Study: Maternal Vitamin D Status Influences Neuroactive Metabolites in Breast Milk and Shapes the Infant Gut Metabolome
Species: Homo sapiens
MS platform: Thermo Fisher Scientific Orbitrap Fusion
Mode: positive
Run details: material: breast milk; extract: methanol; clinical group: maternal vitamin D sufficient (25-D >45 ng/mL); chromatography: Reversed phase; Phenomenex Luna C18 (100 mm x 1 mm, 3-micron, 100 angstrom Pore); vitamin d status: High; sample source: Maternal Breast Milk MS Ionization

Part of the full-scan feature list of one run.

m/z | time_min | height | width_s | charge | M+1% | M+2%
595.4056 | 28.69 | 1.7e4 | 11 | - | - | -
629.5163 | 28.69 | 1.6e4 | 3 | - | - | -
602.4259 | 28.69 | 1.4e4 | 4 | - | - | -
580.5296 | 28.69 | 1.3e4 | 3 | - | - | -
481.2615 | 28.69 | 1.2e4 | 4 | - | - | -
111.0203 | 28.73 | 1.1e5 | 5 | - | - | -
617.4803 | 28.75 | 3.6e4 | 3 | - | - | -
639.5554 | 28.75 | 2.8e4 | 3 | - | - | -
146.9803 | 28.77 | 1.1e5 | 4 | - | - | -
643.5868 | 28.77 | 8.2e4 | 5 | - | - | -
547.4391 | 28.77 | 5.6e4 | 4 | - | - | -
121.9662 | 28.77 | 3.4e4 | 24 | - | - | -
475.3996 | 28.77 | 3.0e4 | 4 | - | - | -
566.4762 | 28.77 | 2.5e4 | 3 | - | - | -
371.3010 | 28.77 | 2.4e4 | 3 | - | - | -
605.4262 | 28.77 | 2.3e4 | 3 | - | - | -
129.0546 | 28.77 | 2.3e4 | 2 | - | - | -
434.3008 | 28.77 | 2.2e4 | 3 | - | - | -
503.4309 | 28.77 | 2.2e4 | 3 | - | - | -
533.3872 | 28.77 | 1.8e4 | 3 | 1 | 25 | -
518.3943 | 28.77 | 1.6e4 | 3 | - | - | -
138.0174 | 28.77 | 1.5e4 | 32 | - | - | -
594.5088 | 28.77 | 1.3e4 | 4 | - | - | -
435.2951 | 28.77 | 1.2e4 | 3 | - | - | -
129.0546 | 28.80 | 2.4e4 | 3 | - | - | -
641.5708 | 28.80 | 2.0e4 | 2 | - | - | -
371.3012 | 28.80 | 1.7e4 | 2 | - | - | -
371.1013 | 28.80 | 1.3e4 | 2 | - | - | -
111.0203 | 28.80 | 9.9e4 | 3 | - | - | -
149.9308 | 28.80 | 4.5e4 | 13 | - | - | -
530.4648 | 28.85 | 2.7e4 | 5 | - | - | -
517.3921 | 28.86 | 4.2e4 | 15 | - | - | -
139.9879 | 28.89 | 7.4e4 | 6 | - | - | -
608.5243 | 28.90 | 7.4e4 | 12 | 1 | 51 | -
632.5071 | 28.90 | 6.4e4 | 7 | 1 | 23 | -
601.4222 | 28.90 | 3.4e4 | 7 | 1 | 40 | -
365.1055 | 28.90 | 2.7e4 | 7 | 1 | 17 | -
587.4550 | 28.90 | 2.1e4 | 7 | - | - | -
129.0546 | 28.90 | 2.0e4 | 5 | - | - | -
160.0968 | 28.90 | 1.2e4 | 4 | - | - | -
111.0203 | 28.90 | 1.1e5 | 1 | - | - | -
111.0203 | 29.03 | 1.2e5 | 7 | - | - | -
129.0546 | 29.03 | 1.2e4 | 2 | - | - | -
146.9803 | 29.07 | 1.0e5 | 4 | - | - | -
550.6284 | 29.11 | 2.1e4 | 4 | - | - | -
547.4390 | 29.11 | 1.9e4 | 3 | 1 | 38 | -
129.0546 | 29.11 | 1.7e4 | 5 | - | - | -
522.5971 | 29.11 | 1.2e4 | 5 | - | - | -
160.0968 | 29.17 | 1.4e4 | 4 | - | - | -
139.9879 | 29.18 | 9.6e4 | 9 | - | - | -
146.9805 | 29.18 | 8.8e4 | 3 | 1 | 7 | -
562.4543 | 29.19 | 2.5e4 | 5 | - | - | -
129.0546 | 29.19 | 1.9e4 | 5 | - | - | -
551.6318 | 29.19 | 1.4e4 | 5 | - | - | -
636.5555 | 29.19 | 1.3e4 | 5 | 1 | 36 | -
146.9803 | 29.20 | 1.1e5 | 8 | 1 | 5 | -
100.5100 | 29.20 | 2.9e4 | 8 | - | - | -
144.0655 | 29.20 | 2.2e4 | 8 | - | - | -
141.9833 | 29.21 | 4.0e4 | 43 | - | - | -
583.4328 | 29.21 | 2.1e4 | 4 | - | - | -
629.4878 | 29.21 | 1.2e4 | 4 | - | - | -
621.5194 | 29.22 | 1.1e5 | 5 | 1 | 40 | -
580.4931 | 29.22 | 1.1e5 | 5 | - | - | -
550.6282 | 29.22 | 2.4e4 | 4 | - | - | -
633.5101 | 29.22 | 1.5e4 | 8 | - | - | -
566.4762 | 29.22 | 1.4e4 | 4 | - | - | -
115.9641 | 29.22 | 1.2e4 | 13 | - | - | -
111.0204 | 29.23 | 1.1e5 | 2 | - | - | -
146.9803 | 29.27 | 9.1e4 | 5 | - | - | -
129.0546 | 29.33 | 1.5e4 | 6 | - | - | -
437.2357 | 29.35 | 1.6e4 | 9 | 1 | 17 | -
603.4922 | 29.35 | 5.9e4 | 6 | - | - | -
517.3921 | 29.35 | 4.6e4 | 6 | - | - | -
581.4966 | 29.35 | 4.4e4 | 5 | - | - | -
601.4223 | 29.35 | 4.3e4 | 9 | - | - | -
530.4647 | 29.35 | 2.9e4 | 6 | - | - | -
587.4550 | 29.35 | 2.9e4 | 4 | 1 | 16 | -
613.1814 | 29.35 | 2.4e4 | 4 | - | - | -
514.4253 | 29.35 | 2.1e4 | 9 | - | - | -
639.5555 | 29.35 | 2.0e4 | 5 | - | - | -
434.3012 | 29.35 | 1.9e4 | 4 | - | - | -
174.0761 | 29.35 | 1.6e4 | 5 | - | - | -
629.4879 | 29.35 | 1.4e4 | 5 | - | - | -
561.4183 | 29.35 | 1.2e4 | 5 | 1 | 25 | -
139.9879 | 29.38 | 1.2e5 | 4 | - | - | -
531.4076 | 29.38 | 2.0e4 | 4 | - | - | -
129.0546 | 29.38 | 1.2e4 | 2 | - | - | -
112.0180 | 29.39 | 5.3e4 | 5 | - | - | -
202.0777 | 29.41 | 2.1e4 | 306 | - | - | -
565.4730 | 29.42 | 7.9e4 | 2 | - | - | -
379.2384 | 29.42 | 2.0e4 | 2 | - | - | -
580.4931 | 29.43 | 1.1e5 | 3 | - | - | -
146.9803 | 29.43 | 1.0e5 | 5 | - | - | -
608.5243 | 29.43 | 7.7e4 | 2 | - | - | -
228.1958 | 29.43 | 1.9e4 | 10 | - | - | -
129.0546 | 29.43 | 1.6e4 | 4 | - | - | -
195.0877 | 29.43 | 1.5e4 | 10 | - | - | -
160.0969 | 29.43 | 1.4e4 | 2 | - | - | -
170.0964 | 29.43 | 1.3e4 | 4 | - | - | -
174.0761 | 29.43 | 1.3e4 | 2 | - | - | -
325.1131 | 29.43 | 1.2e4 | 2 | - | - | -
139.9879 | 29.46 | 8.1e4 | 2 | - | - | -
115.9641 | 29.47 | 1.5e4 | 31 | - | - | -
141.9833 | 29.47 | 4.5e4 | 23 | - | - | -
112.0180 | 29.50 | 6.5e4 | 5 | - | - | -
100.5100 | 29.50 | 2.1e4 | 6 | - | - | -
132.1019 | 29.50 | 2.0e4 | 6 | - | - | -
129.0546 | 29.50 | 1.4e4 | 6 | - | - | -
146.9803 | 29.50 | 1.1e5 | 5 | - | - | -
139.9879 | 29.50 | 1.0e5 | 7 | - | - | -
111.0204 | 29.50 | 9.9e4 | 2 | - | - | -
602.4257 | 29.53 | 2.4e4 | 13 | - | - | -
146.9803 | 29.55 | 9.5e4 | 6 | - | - | -
551.6316 | 29.55 | 1.5e4 | 5 | - | - | -
515.4286 | 29.55 | 1.2e4 | 9 | - | - | -
530.4647 | 29.63 | 4.4e4 | 5 | - | - | -
409.2714 | 29.63 | 2.3e4 | 18 | 1 | 28 | -
416.3734 | 29.63 | 2.2e4 | 11 | 1 | 24 | -
641.4781 | 29.63 | 1.9e4 | 7 | 1 | 51 | -
543.4079 | 29.63 | 1.5e4 | 8 | - | - | -
434.3010 | 29.63 | 1.5e4 | 9 | - | - | -
146.9803 | 29.64 | 9.8e4 | 1 | - | - | -
601.4222 | 29.64 | 6.6e4 | 5 | - | - | -
349.1833 | 29.64 | 3.9e4 | 25 | - | - | -
583.4329 | 29.64 | 3.1e4 | 13 | - | - | -
587.4550 | 29.64 | 2.9e4 | 14 | - | - | -
609.5275 | 29.64 | 2.7e4 | 5 | - | - | -
562.4544 | 29.64 | 2.3e4 | 5 | - | - | -
571.4331 | 29.64 | 2.2e4 | 7 | - | - | -
621.4330 | 29.64 | 2.0e4 | 5 | - | - | -
617.3872 | 29.64 | 1.6e4 | 10 | - | - | -
605.4261 | 29.64 | 1.6e4 | 5 | 1 | 44 | -
507.4022 | 29.64 | 1.2e4 | 4 | - | - | -
129.0546 | 29.64 | 1.2e4 | 6 | - | - | -
547.4390 | 29.66 | 2.4e4 | 10 | 1 | 35 | 17
146.9803 | 29.67 | 9.2e4 | 3 | - | - | -
617.4804 | 29.67 | 2.4e4 | 5 | 1 | 42 | -
529.4613 | 29.68 | 1.1e5 | 11 | - | - | -
139.9879 | 29.68 | 1.1e5 | 4 | - | - | -
603.4822 | 29.68 | 9.5e4 | 5 | - | - | -
394.3009 | 29.68 | 8.1e4 | 18 | - | - | -
643.5868 | 29.68 | 6.3e4 | 8 | 1 | 50 | -
561.4510 | 29.68 | 5.6e4 | 5 | - | - | -
380.2094 | 29.68 | 2.5e4 | 15 | - | - | -
639.5554 | 29.68 | 2.3e4 | 5 | - | - | -
514.4254 | 29.68 | 2.3e4 | 5 | - | - | -
615.4647 | 29.68 | 1.9e4 | 5 | 1 | 41 | -
284.2948 | 29.68 | 1.6e4 | 8 | - | - | -
531.4076 | 29.68 | 1.6e4 | 5 | 1 | 54 | -
641.5713 | 29.68 | 1.6e4 | 5 | 1 | 51 | -
595.4057 | 29.68 | 1.5e4 | 5 | - | - | -
566.4766 | 29.68 | 1.5e4 | 5 | - | - | -
629.4883 | 29.68 | 1.2e4 | 4 | - | - | -
147.0652 | 29.68 | 1.2e4 | 37 | - | - | -
162.0761 | 29.69 | 7.3e4 | 83 | - | - | -
167.9413 | 29.70 | 1.2e4 | 27 | - | - | -
111.0204 | 29.72 | 1.2e5 | 2 | - | - | -
577.3948 | 29.79 | 1.9e4 | 3 | - | - | -
129.0546 | 29.79 | 1.3e4 | 7 | - | - | -
518.3947 | 29.80 | 1.6e4 | 4 | - | - | -
340.3574 | 29.80 | 1.3e4 | 3 | - | - | -
434.3011 | 29.80 | 1.2e4 | 8 | - | - | -
537.5351 | 29.86 | 1.3e4 | 9 | - | - | -
112.0180 | 29.87 | 9.3e4 | 6 | - | - | -
149.9308 | 29.87 | 6.0e4 | 144 | - | - | -
132.1019 | 29.87 | 1.6e4 | 6 | - | - | -
503.4308 | 29.87 | 1.2e4 | 14 | 1 | 38 | -
550.6283 | 29.88 | 2.3e4 | 10 | - | - | -
641.5712 | 29.88 | 1.5e4 | 19 | - | - | -
115.9641 | 29.89 | 1.5e4 | 3 | - | - | -
434.3007 | 29.90 | 1.3e4 | 5 | - | - | -
604.4856 | 29.93 | 4.2e4 | 7 | - | - | -
115.9641 | 29.93 | 1.7e4 | 3 | - | - | -
639.5554 | 29.93 | 1.7e4 | 10 | - | - | -
339.3451 | 29.93 | 1.7e4 | 10 | - | - | -
518.3945 | 29.93 | 1.7e4 | 11 | - | - | -
129.0546 | 29.93 | 1.5e4 | 13 | - | - | -
522.5972 | 29.93 | 1.5e4 | 5 | - | - | -
533.3871 | 29.94 | 1.2e4 | 14 | - | - | -
209.0130 | 29.96 | 1.7e4 | 14 | - | - | -
617.4804 | 29.97 | 2.4e4 | 10 | - | - | -
112.0181 | 30.00 | 6.8e4 | 2 | - | - | -
100.5100 | 30.01 | 2.9e4 | 10 | - | - | -
310.3104 | 30.02 | 7.5e4 | 6 | 1 | 26 | -
112.0180 | 30.03 | 6.8e4 | 9 | - | - | -
145.9855 | 30.03 | 1.4e4 | 33 | - | - | -
146.9803 | 30.05 | 1.1e5 | 3 | - | - | -
608.5244 | 30.06 | 2.5e4 | 4 | - | - | -
514.4252 | 30.06 | 1.6e4 | 2 | - | - | -
583.4330 | 30.06 | 1.4e4 | 4 | - | - | -
638.2148 | 30.06 | 1.4e4 | 5 | - | - | -
146.9803 | 30.07 | 1.0e5 | 3 | - | - | -
366.3732 | 30.11 | 1.4e4 | 5 | - | - | -
434.3008 | 30.13 | 1.4e4 | 3 | - | - | -
550.6285 | 30.18 | 3.1e4 | 3 | - | - | -
621.4330 | 30.18 | 2.6e4 | 5 | - | - | -
184.0016 | 30.18 | 2.3e4 | 3 | - | - | -
138.0174 | 30.18 | 2.1e4 | 49 | - | - | -
481.2618 | 30.18 | 1.3e4 | 8 | - | - | -
118.0863 | 30.19 | 1.2e4 | 2 | - | - | -
